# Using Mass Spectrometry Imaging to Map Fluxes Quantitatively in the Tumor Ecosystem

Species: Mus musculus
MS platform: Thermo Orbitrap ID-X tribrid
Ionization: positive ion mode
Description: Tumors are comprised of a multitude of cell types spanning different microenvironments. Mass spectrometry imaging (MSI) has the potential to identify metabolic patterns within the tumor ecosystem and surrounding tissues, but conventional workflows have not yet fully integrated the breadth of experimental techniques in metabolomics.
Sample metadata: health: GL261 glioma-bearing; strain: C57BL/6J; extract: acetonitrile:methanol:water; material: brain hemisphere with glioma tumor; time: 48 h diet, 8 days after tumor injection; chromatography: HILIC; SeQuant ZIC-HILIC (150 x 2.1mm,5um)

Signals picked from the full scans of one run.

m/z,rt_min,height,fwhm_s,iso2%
144.081,4.71,6.8e4,11,-
276.144,4.74,8.4e4,13,-
166.072,4.77,8.4e4,7,-
92.037,4.80,6.9e5,52,-
118.086,4.80,3.7e5,9,-
130.086,4.87,4.2e5,7,-
144.982,4.87,3.2e5,22,-
203.139,4.87,7.1e4,7,-
72.081,4.90,1.3e6,7,-
72.080,4.90,3.2e5,7,-
166.072,4.90,2.2e5,9,-
84.081,4.90,8.4e4,7,-
119.090,4.93,1.5e5,7,-
212.092,4.93,1.3e5,15,34
333.328,4.93,1.0e5,9,-
194.085,4.93,7.8e4,28,-
127.073,4.93,7.1e4,13,-
116.070,4.96,1.6e6,7,1
70.065,4.96,2.6e5,7,-
70.064,4.96,1.1e5,7,-
116.070,4.99,8.5e6,7,-
79.042,5.05,1.4e5,32,-
116.071,5.08,1.4e7,9,-
116.069,5.12,3.6e5,6,-
247.058,5.15,1.7e5,11,-
152.056,5.18,4.0e5,8,-
200.237,5.18,1.4e5,24,-
231.170,5.21,9.7e4,11,-
152.057,5.24,6.2e5,8,-
276.144,5.24,3.5e5,11,-
284.099,5.24,2.4e5,9,-
146.081,5.24,1.2e5,8,-
292.264,5.24,1.1e5,26,-
306.081,5.24,7.1e4,9,-
162.111,5.27,1.2e7,13,-
144.982,5.27,4.5e5,21,-
146.980,5.27,1.6e5,45,-
104.071,5.27,1.5e5,19,-
152.055,5.27,7.6e4,8,-
182.080,5.30,7.5e5,13,-
162.110,5.33,6.6e6,7,6
189.123,5.33,1.2e5,11,-
262.128,5.33,9.6e4,13,-
160.133,5.37,2.1e6,9,2
160.131,5.37,3.0e5,11,-
173.476,5.37,1.6e5,9,-
95.049,5.37,1.1e5,7,-
163.116,5.40,6.3e6,11,-
182.081,5.40,2.6e6,11,1
146.117,5.40,1.2e6,11,-
136.076,5.40,8.2e5,9,-
165.054,5.40,6.3e5,9,-
162.108,5.40,5.0e5,15,-
91.054,5.40,4.7e5,11,-
102.091,5.40,3.6e5,11,-
162.106,5.40,2.9e5,9,-
103.039,5.40,2.7e5,11,-
119.049,5.40,2.5e5,11,-
123.044,5.40,2.3e5,13,-
118.065,5.40,2.2e5,11,-
173.478,5.40,1.3e5,18,-
162.101,5.40,1.0e5,9,-
349.118,5.43,4.1e5,15,8
162.107,5.43,3.2e5,11,-
147.044,5.43,2.1e5,9,-
162.104,5.43,8.4e4,13,-
91.053,5.43,7.4e4,11,-
274.092,5.46,2.6e5,13,-
310.113,5.46,1.9e5,13,-
292.103,5.46,1.2e5,13,-
491.187,5.46,1.0e5,9,-
161.092,5.46,9.1e4,9,-
144.982,5.52,8.3e5,14,44
332.095,5.52,2.6e5,15,-
104.070,5.52,2.0e5,7,-
166.053,5.52,1.2e5,7,-
212.092,5.52,9.6e4,5,-
205.067,5.52,7.4e4,5,-
235.913,5.52,7.3e4,13,-
121.966,5.58,1.4e5,16,-
144.980,5.58,1.1e5,11,-
122.096,5.58,1.0e5,16,-
104.071,5.61,3.6e5,21,-
205.068,5.61,2.9e5,9,-
118.086,5.61,8.8e4,9,-
171.113,5.64,1.6e5,11,-
92.037,5.67,5.1e5,9,-
175.108,5.67,1.4e5,9,-
79.042,5.67,1.3e5,15,-
92.036,5.67,1.1e5,9,-
304.295,5.67,9.6e4,24,-
234.077,5.67,8.5e4,24,-
290.135,5.70,2.4e5,9,-
102.128,5.70,1.5e5,16,-
265.085,5.70,1.1e5,11,7
144.982,5.73,2.9e5,13,-
79.042,5.76,1.3e5,27,-
122.096,5.76,1.1e5,8,-
172.206,5.79,9.7e4,10,-
263.074,5.83,1.5e5,13,-
